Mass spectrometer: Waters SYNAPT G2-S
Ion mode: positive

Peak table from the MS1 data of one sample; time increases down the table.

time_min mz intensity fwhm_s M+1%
8.43 385.178 1.2e3 41 -
8.43 724.920 1.1e3 16 -
8.43 680.897 8.0e2 25 -
8.43 174.090 5.1e2 124 -
8.43 549.308 4.7e2 12 -
8.43 319.225 3.8e2 45 -
8.43 333.203 3.1e2 28 -
8.48 235.169 2.7e3 28 -
8.48 141.984 1.9e3 153 -
8.48 658.378 1.4e3 16 -
8.48 293.210 7.6e2 49 -
8.48 143.960 5.1e2 113 -
8.48 614.852 3.3e2 20 -
8.56 133.064 1.8e3 148 -
8.56 285.203 8.4e2 16 -
8.56 220.112 4.8e2 121 -
8.56 311.126 4.1e2 68 -
8.56 167.987 3.1e2 31 -
8.62 105.034 6.9e2 23 -
8.62 263.199 6.4e2 23 -
8.62 383.308 4.8e2 23 -
8.62 143.981 3.4e2 48 -
8.62 125.108 2.5e2 28 -
8.68 269.209 2.0e3 15 -
8.68 124.965 1.5e3 109 -
8.68 639.374 1.5e3 12 -
8.68 313.236 1.3e3 25 -
8.68 640.379 1.1e3 32 -
8.68 126.960 6.8e2 101 -
8.76 279.193 1.6e3 20 -
8.76 610.358 1.4e3 25 -
8.76 421.232 9.5e2 21 -
8.76 317.208 7.1e2 25 -
8.76 677.366 5.1e2 20 -
8.76 383.184 3.5e2 24 -
8.82 149.024 1.5e3 20 -
8.82 277.216 1.2e3 25 -
8.82 669.380 1.2e3 20 73
8.82 100.511 7.9e2 144 -
8.82 165.992 5.6e2 71 -
8.82 615.351 3.5e2 32 -
8.82 441.297 3.4e2 36 -
8.90 625.358 1.5e3 33 -
8.90 277.213 8.9e2 24 -
8.90 647.366 7.8e2 17 -
8.90 478.282 4.3e2 25 -
8.95 815.509 2.6e3 12 -
8.95 460.798 2.0e3 12 -
8.95 561.393 6.6e2 20 -
8.95 349.234 5.8e2 28 -
8.95 782.467 5.5e2 17 -
8.95 429.241 5.4e2 37 -
8.95 239.089 4.8e2 76 -
8.95 133.975 3.4e2 108 -
9.03 327.251 2.3e3 15 22
9.03 766.529 1.9e3 20 -
9.03 313.233 4.4e2 64 -
9.09 523.301 1.7e3 20 -
9.09 550.430 1.4e3 37 47
9.09 291.229 1.4e3 20 -
9.09 321.240 1.1e3 28 -
9.15 363.252 2.3e3 15 -
9.15 619.439 1.8e3 12 -
9.15 339.158 4.7e2 25 -
9.23 376.319 2.5e3 21 -
9.23 309.203 1.0e3 37 -
9.23 663.465 8.0e2 35 -
9.29 443.333 2.6e3 37 25
9.29 305.245 1.3e3 25 -
9.29 343.222 7.3e2 40 -
9.29 487.324 6.0e2 20 -
9.29 467.307 5.9e2 24 -
9.29 415.188 5.0e2 21 -
9.37 487.360 1.6e3 28 -
9.37 677.479 1.5e3 17 -
9.37 589.427 1.3e3 17 -
9.37 361.147 8.5e2 45 -
9.37 242.848 4.7e2 100 -
9.37 164.930 3.9e2 32 -
9.37 579.343 3.4e2 21 -
9.37 381.261 3.4e2 33 -
9.43 557.093 1.4e3 17 -
9.43 403.245 1.2e3 24 -
9.43 536.165 1.2e3 20 -
9.43 220.112 8.7e2 57 -
9.43 558.096 8.7e2 17 -
9.43 559.093 6.2e2 25 -
9.43 152.022 5.2e2 121 -
9.43 174.088 3.9e2 32 -
9.43 497.389 3.9e2 17 -
9.43 488.872 3.7e2 24 -
9.43 251.124 3.2e2 33 -
9.43 333.149 3.0e2 37 -
9.51 735.517 1.5e3 12 -
9.51 199.181 1.4e3 245 -
9.51 467.297 1.0e3 20 -
9.51 138.055 8.4e2 77 -
9.51 319.261 8.2e2 20 -
9.51 317.208 6.3e2 20 -
9.51 284.816 5.7e2 65 -
9.51 157.083 5.2e2 57 -
9.51 664.519 5.1e2 20 -
9.51 442.298 4.6e2 44 -
9.51 241.176 4.3e2 41 -
9.51 229.104 4.2e2 45 -
9.51 365.104 4.1e2 28 -
9.51 153.065 3.0e2 45 -
9.51 167.057 2.2e2 37 -
9.57 373.232 2.0e3 20 -
9.57 371.255 1.7e3 17 -
9.57 457.349 1.3e3 20 -
9.57 114.067 1.1e3 88 -
9.57 236.167 1.1e3 73 -
9.57 224.029 9.3e2 121 -
9.57 174.128 8.5e2 28 -
9.57 252.876 8.2e2 85 -
9.57 515.350 8.1e2 24 -
9.57 609.360 5.5e2 32 -
9.57 351.252 5.0e2 70 -
9.57 429.258 4.4e2 28 -
9.57 114.092 4.0e2 233 -
9.57 611.180 3.9e2 37 -
9.57 291.157 3.4e2 60 -
9.57 621.271 2.9e2 28 -
9.57 178.133 2.8e2 57 -
9.57 430.243 2.6e2 57 -
9.62 531.385 2.2e3 40 -
9.62 619.437 2.1e3 15 -
9.62 559.416 8.1e2 17 -
9.62 398.240 6.2e2 73 -
9.62 149.083 5.3e2 88 -
9.62 185.889 4.8e2 93 -
9.62 547.356 4.3e2 17 -
9.62 218.920 3.9e2 57 -
9.62 540.799 3.9e2 93 -
9.62 399.248 3.7e2 90 -
9.62 166.085 3.1e2 40 -
9.62 143.959 2.6e2 28 -
9.70 282.279 2.4e3 20 -
9.70 413.286 1.6e3 20 -
9.70 369.261 9.1e2 24 -
9.70 187.095 7.2e2 133 -
9.70 350.252 5.1e2 32 -
9.70 352.808 4.8e2 37 -
9.70 449.198 4.4e2 93 -
9.70 258.821 4.4e2 85 -
9.70 456.838 4.4e2 90 -
9.70 302.078 4.4e2 129 -
9.70 318.124 4.0e2 57 -
9.70 411.119 3.0e2 25 -
9.70 144.928 2.7e2 129 -
9.76 282.221 2.2e3 24 -
9.76 343.131 2.1e3 32 25
9.76 213.110 1.4e3 245 -
9.76 427.302 1.4e3 28 -
9.76 187.126 1.2e3 153 -
9.76 216.837 9.2e2 81 -
9.76 359.105 8.7e2 35 -
9.76 623.378 6.8e2 32 -
9.76 239.089 6.5e2 241 -
9.76 325.233 6.2e2 17 -
9.76 339.248 6.2e2 52 -
9.76 498.902 4.9e2 37 -
9.76 150.091 4.2e2 129 -
9.76 329.231 3.7e2 28 -
9.76 271.114 2.9e2 37 -
9.84 327.100 2.2e3 20 -
9.84 383.276 1.0e3 17 -
9.84 471.330 7.7e2 20 -
9.84 379.114 6.6e2 20 -
9.84 320.865 6.5e2 97 -
9.84 353.265 5.3e2 36 -
9.84 421.146 4.9e2 90 -
9.84 287.147 4.6e2 68 -
9.84 339.253 3.4e2 48 -
9.84 141.067 3.3e2 70 -
9.84 199.094 3.1e2 28 -
9.84 236.999 2.9e2 61 -
9.90 200.863 1.7e3 90 -
9.90 320.862 6.1e2 108 -
9.90 226.159 5.6e2 97 -
9.90 293.174 5.0e2 32 -
9.90 250.177 4.8e2 112 -
9.90 373.220 4.0e2 65 -
9.90 156.081 3.6e2 28 -
9.90 338.342 3.5e2 60 -
9.90 339.158 2.6e2 45 -
9.90 427.089 2.5e2 36 -
9.98 637.393 8.3e2 20 -
9.98 509.344 7.1e2 15 -
9.98 185.115 6.7e2 97 -
9.98 336.837 6.6e2 57 -
9.98 545.402 6.4e2 20 -
9.98 255.121 6.1e2 217 -
9.98 227.126 5.0e2 228 -
9.98 705.131 3.2e2 25 -
9.98 329.224 3.0e2 28 -
9.98 180.102 2.5e2 65 -
9.98 221.114 2.5e2 32 -
10.04 230.143 1.1e3 145 -
10.04 405.172 8.2e2 149 -
10.04 289.126 5.3e2 93 -
10.04 130.159 3.6e2 23 -
10.04 225.110 2.6e2 25 -
10.10 279.093 2.1e3 250 -
10.10 301.075 2.1e3 250 -
10.10 466.318 1.8e3 20 -
10.10 261.110 1.7e3 165 20
10.10 289.123 1.1e3 40 -
10.10 289.154 9.7e2 40 -
10.10 441.297 9.5e2 81 -
10.10 176.119 8.1e2 88 -
10.10 136.113 7.5e2 101 -
10.10 347.131 6.1e2 109 -
10.10 134.072 5.8e2 88 -
10.10 136.087 5.6e2 149 -
10.10 303.105 5.3e2 205 -
10.10 190.135 5.2e2 85 -
10.10 720.525 4.2e2 28 -
10.10 299.110 3.2e2 60 -
10.10 269.136 3.0e2 64 -
10.18 455.336 9.9e2 33 -
10.18 268.850 8.6e2 93 -
10.18 719.525 4.2e2 76 -
10.18 153.114 3.1e2 36 -
10.18 307.186 3.0e2 45 -
10.23 385.234 1.3e3 20 -
10.23 284.295 8.2e2 32 -
10.23 350.257 7.5e2 25 -
10.23 401.209 6.9e2 13 -
10.23 181.108 3.8e2 28 -
10.23 404.826 3.2e2 73 -
10.23 338.108 3.1e2 28 -
10.31 495.840 1.5e3 13 -
10.31 718.832 6.6e2 56 -
10.31 134.097 4.1e2 185 -
10.31 241.178 3.4e2 193 -
10.31 165.103 3.3e2 48 -
10.31 441.319 2.8e2 23 -
10.31 152.082 2.7e2 52 -
10.37 171.150 1.8e3 277 -
10.37 233.078 9.2e2 240 -
10.37 498.899 7.0e2 80 -
10.37 137.071 4.4e2 185 -
10.37 221.163 3.9e2 181 -
10.37 195.121 3.5e2 56 -
10.37 161.108 3.1e2 79 -
10.37 317.138 2.9e2 36 -
10.45 245.100 1.1e3 241 -
10.45 259.115 5.5e2 121 -
10.45 640.820 4.9e2 73 -
10.45 427.206 4.6e2 35 -
10.45 410.850 4.4e2 65 -
10.45 845.695 4.1e2 193 -
10.45 247.165 4.0e2 45 -
10.45 305.156 3.9e2 116 -
10.45 352.811 3.8e2 40 -
10.45 352.103 3.6e2 65 -
10.45 388.851 3.4e2 48 -
10.45 608.786 3.1e2 56 -
10.51 271.151 1.1e3 240 -
10.51 285.131 6.6e2 152 -
10.51 329.230 4.2e2 76 -
10.51 376.216 4.0e2 49 -
10.51 136.049 3.8e2 141 -
10.51 122.072 3.6e2 25 -
10.51 190.097 3.5e2 56 -
10.51 284.824 3.1e2 36 -
10.51 377.212 3.0e2 36 -
10.51 113.964 2.8e2 63 -
10.51 676.773 2.2e2 48 -
10.51 143.960 2.1e2 32 -
10.57 524.359 2.5e3 12 -
10.57 138.103 1.2e3 245 -
10.57 174.082 7.4e2 117 -
10.57 108.081 5.6e2 237 -
10.57 343.172 4.2e2 113 -
10.57 329.193 4.1e2 105 -
10.57 438.855 3.5e2 41 -
10.57 401.140 3.1e2 36 -
10.57 546.826 3.0e2 43 -
10.57 724.777 2.9e2 43 -
10.57 422.881 2.6e2 40 -
10.57 844.780 2.5e2 33 -
10.57 126.078 2.4e2 60 -
10.57 206.190 2.4e2 20 -
10.57 705.516 2.2e2 20 -
10.64 271.188 1.2e3 125 -
10.64 294.938 8.0e2 43 -
10.64 234.894 6.9e2 45 -
10.64 274.171 6.6e2 64 -
10.64 758.217 5.8e2 36 59
10.64 802.794 4.6e2 60 -
10.64 229.105 4.5e2 176 -
10.64 327.251 3.5e2 89 -
10.64 846.702 3.5e2 56 -
10.64 350.253 3.2e2 53 -
10.64 241.105 2.4e2 64 -
10.64 182.191 2.4e2 33 -
10.70 122.097 1.7e3 225 -
10.70 779.145 8.0e2 20 76
10.70 136.022 6.8e2 237 -
10.70 268.851 6.2e2 73 -
10.70 758.223 5.0e2 44 69
10.70 277.104 4.4e2 104 -
10.70 380.899 3.8e2 112 -
10.70 362.150 3.6e2 44 -
10.70 167.080 3.6e2 233 -
10.70 445.169 3.5e2 20 -
10.70 232.170 3.0e2 53 -
10.70 194.129 3.0e2 40 -
10.70 178.098 3.0e2 48 -
10.70 259.150 2.3e2 32 -
10.78 553.380 2.1e3 13 71
10.78 166.098 8.3e2 128 -
10.78 207.111 7.3e2 117 -
10.78 201.111 4.9e2 141 -
10.78 251.125 4.1e2 36 -
10.78 333.153 3.5e2 145 -
10.78 388.392 2.3e2 40 -
10.84 307.189 3.3e2 49 -
10.84 184.112 2.6e2 44 -
10.92 285.203 7.0e2 136 -
10.92 414.272 6.8e2 25 -
10.92 779.152 6.6e2 56 -
10.92 336.838 6.0e2 48 -
10.92 478.839 5.4e2 51 -
10.92 270.977 4.6e2 193 -
10.92 614.810 4.3e2 107 -
10.92 359.203 4.0e2 205 -
10.92 368.423 3.6e2 16 -
10.92 235.131 3.5e2 25 -
10.92 352.100 3.4e2 59 -
10.92 377.174 3.0e2 28 -
10.98 331.209 8.3e2 180 -
10.98 135.003 6.5e2 112 -
10.98 304.300 6.4e2 152 -
10.98 702.861 6.1e2 89 -
10.98 151.124 5.1e2 120 -
10.98 787.580 5.0e2 33 -
10.98 180.114 4.7e2 165 -
10.98 258.139 4.4e2 20 -
10.98 250.867 4.2e2 109 -
10.98 650.856 4.0e2 33 -
10.98 166.109 3.6e2 124 -
10.98 152.108 3.4e2 112 -
10.98 691.490 3.3e2 101 -
10.98 192.112 3.2e2 79 -
10.98 463.874 2.8e2 20 -
10.98 457.353 2.8e2 33 -
11.03 152.118 6.9e2 108 -
11.03 656.794 4.3e2 36 -
11.03 150.977 4.2e2 160 -
11.03 588.809 3.3e2 48 -
11.03 221.116 3.2e2 28 -
11.03 192.138 2.9e2 99 -
11.03 373.225 2.6e2 28 -
11.03 177.102 2.5e2 56 -
11.03 630.792 2.1e2 28 -
11.11 582.399 1.5e3 16 -
11.11 213.146 9.5e2 245 -
11.11 231.122 9.0e2 59 -
11.11 579.925 8.5e2 25 -
11.11 381.109 6.7e2 241 -
11.11 178.123 5.4e2 108 -
11.11 244.923 5.3e2 40 -
11.11 181.095 3.5e2 136 -
11.11 299.184 3.4e2 33 -
11.11 165.048 2.0e2 28 -
11.17 718.836 8.2e2 48 -
11.17 139.098 5.1e2 165 -
11.17 366.142 5.0e2 44 -
11.17 834.750 3.7e2 32 -
11.17 489.194 3.2e2 92 -
11.17 472.812 3.1e2 73 -
11.17 792.773 3.0e2 28 -
11.17 733.539 2.9e2 71 -
11.17 338.107 2.6e2 68 -
11.17 705.133 2.3e2 48 -
11.25 361.146 1.5e3 248 -
11.25 261.131 1.2e3 258 -
11.25 174.128 1.1e3 220 -
11.25 734.808 9.3e2 43 -
11.25 236.165 5.6e2 44 -
11.25 410.846 4.7e2 68 -
11.25 260.897 3.5e2 99 -
11.25 190.110 3.1e2 92 -
11.25 177.139 2.7e2 36 -
11.25 172.098 2.5e2 36 -
11.25 257.099 2.3e2 53 -
11.31 375.214 1.4e3 237 -
11.31 179.064 1.3e3 76 -
11.31 137.108 1.1e3 148 -
11.31 367.151 7.3e2 23 -
11.31 127.087 2.7e2 79 -
11.31 698.771 2.4e2 36 -
11.31 208.134 2.0e2 64 -
11.39 317.120 2.4e3 245 -
11.39 201.073 1.4e3 240 -
11.39 111.092 8.7e2 237 -
